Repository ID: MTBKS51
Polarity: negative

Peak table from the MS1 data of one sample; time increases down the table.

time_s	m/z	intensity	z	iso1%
250	648.667	1.9e1	-	-
251	486.114	1.6e1	-	-
252	223.053	8.1e0	-	-
253	791.272	8.1e0	-	-
253	519.169	5.1e0	-	-
253	117.929	9.9e0	-	-
253	784.165	8.1e0	-	-
254	114.941	5.1e0	-	-
255	361.138	3.0e1	-	-
255	747.241	2.8e1	1	29
255	401.189	1.9e1	-	-
255	102.947	1.7e1	-	-
255	433.223	3.0e0	-	-
255	1049.352	1.3e1	-	-
255	694.067	1.2e1	-	-
255	650.097	1.1e1	-	-
256	646.058	2.1e1	-	-
256	343.128	1.9e1	-	-
256	519.185	1.2e1	-	-
256	163.038	7.9e0	-	-
256	725.172	4.1e0	-	-
256	160.041	1.8e1	-	-
256	596.170	9.3e0	-	-
256	218.863	7.8e0	-	-
257	145.931	8.1e0	-	-
257	101.022	1.6e1	-	-
257	161.045	1.4e1	-	-
258	183.014	1.3e1	-	-
258	162.983	1.0e1	-	-
259	611.165	4.1e0	-	-
259	871.314	2.3e1	-	-
259	112.982	9.1e0	-	-
259	887.301	6.1e0	-	-
260	117.930	1.0e1	-	-
260	115.922	1.2e1	-	-
260	901.256	1.2e1	-	-
261	134.987	1.0e1	-	-
261	960.345	5.1e0	-	-
261	518.165	2.2e1	-	-
261	777.283	1.9e1	-	-
